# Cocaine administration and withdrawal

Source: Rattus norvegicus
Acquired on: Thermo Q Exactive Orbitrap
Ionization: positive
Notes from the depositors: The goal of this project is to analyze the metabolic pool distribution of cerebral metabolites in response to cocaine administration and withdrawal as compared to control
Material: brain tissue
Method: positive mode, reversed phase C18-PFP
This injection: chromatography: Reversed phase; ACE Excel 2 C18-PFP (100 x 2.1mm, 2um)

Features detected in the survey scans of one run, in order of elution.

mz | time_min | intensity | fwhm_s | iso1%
907.3 | 2.70 | 4.3e4 | 2 | 62
347.2 | 2.70 | 3.7e4 | 4 | -
352.9 | 2.70 | 3.7e4 | 3 | -
931.0 | 2.70 | 3.7e4 | 4 | 83
262.0 | 2.70 | 3.5e4 | 4 | -
384.0 | 2.70 | 3.5e4 | 3 | -
460.9 | 2.70 | 3.2e4 | 2 | -
261.2 | 2.70 | 3.1e4 | 4 | -
589.0 | 2.70 | 3.0e4 | 2 | -
333.8 | 2.70 | 2.9e4 | 2 | -
243.1 | 2.70 | 2.9e4 | 4 | -
720.0 | 2.70 | 4.6e4 | 4 | -
994.6 | 2.70 | 4.3e4 | 3 | -
369.1 | 2.70 | 4.3e4 | 3 | -
466.4 | 2.70 | 3.2e4 | 4 | -
703.4 | 2.70 | 2.9e4 | 3 | -
271.3 | 2.70 | 2.8e4 | 3 | -
299.9 | 2.70 | 2.6e4 | 3 | -
931.6 | 2.71 | 7.9e4 | 3 | -
939.7 | 2.71 | 4.0e4 | 3 | -
919.7 | 2.71 | 3.8e4 | 1 | -
704.7 | 2.72 | 5.1e4 | 4 | -
705.2 | 2.72 | 4.9e4 | 3 | -
573.5 | 2.72 | 3.2e4 | 4 | -
826.7 | 2.72 | 3.1e4 | 2 | -
995.2 | 2.72 | 2.9e4 | 2 | -
465.0 | 2.72 | 2.8e4 | 2 | -
835.6 | 2.72 | 2.7e4 | 2 | -
959.7 | 2.72 | 2.7e4 | 2 | 92
917.2 | 2.72 | 2.7e4 | 2 | -
770.1 | 2.72 | 2.6e4 | 2 | -
837.2 | 2.72 | 7.8e4 | 2 | -
658.5 | 2.72 | 6.2e4 | 2 | -
892.6 | 2.72 | 5.8e4 | 2 | -
748.7 | 2.72 | 4.2e4 | 6 | -
197.0 | 2.72 | 4.2e4 | 11 | -
667.9 | 2.72 | 3.0e4 | 4 | -
834.6 | 2.72 | 2.9e4 | 2 | -
702.0 | 2.72 | 2.8e4 | 2 | 61
692.5 | 2.73 | 1.1e5 | 2 | -
837.0 | 2.73 | 7.4e4 | 4 | -
662.4 | 2.73 | 6.3e4 | 3 | -
557.8 | 2.73 | 6.2e4 | 2 | -
554.8 | 2.73 | 5.8e4 | 2 | -
536.0 | 2.73 | 5.5e4 | 6 | -
527.2 | 2.73 | 4.8e4 | 3 | 49
700.0 | 2.73 | 4.7e4 | 3 | 70
697.2 | 2.73 | 4.5e4 | 5 | -
712.0 | 2.73 | 4.5e4 | 2 | -
457.3 | 2.73 | 4.0e4 | 3 | 38
764.6 | 2.73 | 3.9e4 | 2 | -
706.8 | 2.73 | 3.9e4 | 2 | 70
704.3 | 2.73 | 3.5e4 | 6 | -
877.1 | 2.73 | 3.4e4 | 4 | -
709.4 | 2.73 | 3.2e4 | 3 | -
556.3 | 2.73 | 3.2e4 | 3 | -
801.4 | 2.73 | 3.0e4 | 4 | 55
911.5 | 2.73 | 2.6e4 | 2 | -
660.8 | 2.73 | 7.4e4 | 4 | 61
815.2 | 2.73 | 5.4e4 | 3 | -
681.1 | 2.73 | 5.0e4 | 2 | -
671.9 | 2.73 | 4.8e4 | 3 | -
659.7 | 2.73 | 4.5e4 | 4 | -
558.5 | 2.73 | 4.3e4 | 2 | -
530.2 | 2.73 | 4.0e4 | 3 | -
721.7 | 2.73 | 4.0e4 | 2 | -
947.2 | 2.73 | 3.4e4 | 5 | 85
544.4 | 2.73 | 3.1e4 | 2 | -
694.4 | 2.73 | 3.0e4 | 4 | -
862.3 | 2.73 | 2.9e4 | 2 | -
726.2 | 2.73 | 2.7e4 | 4 | -
646.5 | 2.74 | 6.0e4 | 2 | -
672.7 | 2.74 | 4.9e4 | 5 | -
543.8 | 2.74 | 4.6e4 | 2 | -
648.0 | 2.74 | 4.0e4 | 10 | -
680.1 | 2.74 | 3.6e4 | 2 | -
565.1 | 2.74 | 2.9e4 | 6 | -
348.2 | 2.74 | 2.9e4 | 2 | -
707.2 | 2.74 | 2.8e4 | 5 | -
843.3 | 2.74 | 2.6e4 | 5 | -
373.1 | 2.75 | 7.6e4 | 3 | 41
840.9 | 2.75 | 6.0e4 | 2 | -
618.4 | 2.75 | 5.8e4 | 3 | -
717.0 | 2.75 | 4.7e4 | 2 | -
148.2 | 2.75 | 4.3e4 | 12 | -
518.3 | 2.75 | 3.5e4 | 2 | -
332.1 | 2.75 | 3.3e4 | 6 | -
209.1 | 2.75 | 3.2e4 | 12 | -
956.5 | 2.75 | 2.7e4 | 5 | -
824.7 | 2.76 | 5.3e4 | 3 | -
594.5 | 2.76 | 5.1e4 | 3 | -
240.1 | 2.76 | 4.2e4 | 2 | -
218.2 | 2.76 | 3.3e4 | 5 | -
493.5 | 2.76 | 5.8e4 | 3 | -
165.1 | 2.76 | 5.3e4 | 4 | -
790.5 | 2.76 | 4.6e4 | 2 | 61
632.5 | 2.76 | 4.2e4 | 3 | -
627.3 | 2.76 | 3.0e4 | 2 | -
178.1 | 2.77 | 9.5e4 | 2 | -
161.1 | 2.77 | 9.2e4 | 2 | -
928.7 | 2.77 | 3.9e4 | 3 | -
624.7 | 2.77 | 3.6e4 | 3 | -
790.2 | 2.77 | 3.6e4 | 3 | 79
928.0 | 2.77 | 3.5e4 | 4 | -
629.9 | 2.77 | 3.1e4 | 4 | -
619.2 | 2.77 | 3.1e4 | 4 | -
750.2 | 2.77 | 2.8e4 | 4 | -
602.4 | 2.77 | 2.7e4 | 2 | -
742.9 | 2.78 | 1.1e5 | 2 | -
95.1 | 2.78 | 6.8e4 | 7 | -
739.2 | 2.78 | 5.8e4 | 1 | -
619.8 | 2.78 | 4.5e4 | 4 | 35
753.1 | 2.78 | 4.4e4 | 2 | -
593.0 | 2.78 | 4.4e4 | 5 | -
741.4 | 2.78 | 4.1e4 | 6 | -
561.2 | 2.78 | 3.5e4 | 5 | -
613.1 | 2.78 | 3.5e4 | 2 | -
248.1 | 2.78 | 3.3e4 | 3 | -
800.5 | 2.78 | 3.0e4 | 6 | -
531.5 | 2.78 | 3.0e4 | 4 | -
630.2 | 2.78 | 2.8e4 | 7 | -
179.3 | 2.78 | 2.7e4 | 7 | -
563.7 | 2.78 | 1.1e5 | 3 | -
986.0 | 2.78 | 8.9e4 | 3 | -
735.2 | 2.78 | 4.8e4 | 4 | -
981.0 | 2.78 | 3.7e4 | 3 | -
951.3 | 2.78 | 3.3e4 | 5 | -
836.6 | 2.78 | 2.7e4 | 4 | -
566.3 | 2.78 | 2.7e4 | 2 | -
784.1 | 2.78 | 2.6e4 | 3 | -
492.2 | 2.79 | 1.2e5 | 4 | -
882.3 | 2.79 | 9.3e4 | 3 | 39
873.7 | 2.79 | 5.8e4 | 3 | -
751.1 | 2.79 | 5.4e4 | 4 | -
665.0 | 2.79 | 5.0e4 | 2 | 46
588.6 | 2.79 | 3.8e4 | 4 | -
817.6 | 2.79 | 3.7e4 | 3 | -
687.9 | 2.79 | 3.1e4 | 4 | -
714.2 | 2.79 | 3.0e4 | 7 | -
953.5 | 2.79 | 2.9e4 | 3 | -
574.8 | 2.80 | 9.5e4 | 2 | -
491.9 | 2.80 | 7.3e4 | 5 | -
767.8 | 2.80 | 6.1e4 | 3 | -
727.6 | 2.80 | 5.6e4 | 4 | -
340.3 | 2.80 | 5.1e4 | 3 | -
371.2 | 2.80 | 4.4e4 | 2 | -
606.1 | 2.80 | 4.3e4 | 3 | 47
440.7 | 2.80 | 3.7e4 | 4 | -
762.0 | 2.80 | 3.5e4 | 4 | -
393.4 | 2.80 | 3.4e4 | 2 | -
229.1 | 2.80 | 3.1e4 | 2 | -
430.4 | 2.80 | 3.1e4 | 1 | -
819.1 | 2.80 | 2.7e4 | 2 | -
524.2 | 2.80 | 1.0e5 | 3 | -
550.3 | 2.80 | 9.8e4 | 3 | -
809.3 | 2.80 | 6.4e4 | 4 | -
614.8 | 2.80 | 6.0e4 | 2 | 55
693.7 | 2.80 | 5.3e4 | 5 | -
869.0 | 2.80 | 5.1e4 | 4 | 49
454.4 | 2.80 | 5.0e4 | 4 | -
792.3 | 2.80 | 3.7e4 | 2 | -
315.3 | 2.80 | 3.2e4 | 3 | -
440.4 | 2.80 | 3.1e4 | 3 | -
402.2 | 2.80 | 2.9e4 | 2 | -
886.6 | 2.80 | 2.8e4 | 4 | -
845.0 | 2.80 | 2.7e4 | 5 | -
768.4 | 2.81 | 8.3e4 | 3 | -
897.0 | 2.81 | 7.2e4 | 3 | 76
574.3 | 2.81 | 6.8e4 | 3 | -
950.3 | 2.81 | 5.8e4 | 2 | -
610.2 | 2.81 | 5.5e4 | 3 | -
206.9 | 2.81 | 5.0e4 | 2 | -
733.2 | 2.81 | 4.7e4 | 5 | -
650.2 | 2.81 | 2.9e4 | 5 | -
848.0 | 2.81 | 2.7e4 | 5 | -
587.8 | 2.81 | 2.7e4 | 3 | -
736.5 | 2.81 | 2.6e4 | 2 | -
339.3 | 2.82 | 6.3e4 | 2 | -
759.9 | 2.82 | 4.7e4 | 2 | -
194.1 | 2.82 | 4.2e4 | 23 | -
635.9 | 2.82 | 3.9e4 | 2 | -
276.2 | 2.82 | 3.7e4 | 2 | -
556.5 | 2.82 | 3.5e4 | 2 | -
636.9 | 2.82 | 3.5e4 | 3 | -
949.8 | 2.82 | 3.5e4 | 2 | -
872.7 | 2.82 | 3.3e4 | 5 | -
757.1 | 2.82 | 3.2e4 | 4 | -
705.0 | 2.82 | 2.8e4 | 2 | -
569.6 | 2.82 | 2.7e4 | 4 | -
594.2 | 2.82 | 7.9e4 | 4 | -
532.9 | 2.82 | 7.4e4 | 3 | -
605.4 | 2.82 | 6.2e4 | 2 | -
271.2 | 2.82 | 5.4e4 | 2 | 30
538.1 | 2.82 | 3.9e4 | 3 | -
573.8 | 2.82 | 3.6e4 | 4 | -
881.1 | 2.82 | 3.4e4 | 4 | -
333.2 | 2.82 | 3.4e4 | 2 | -
891.1 | 2.82 | 3.1e4 | 6 | -
661.3 | 2.82 | 3.1e4 | 3 | -
914.0 | 2.82 | 2.8e4 | 2 | -
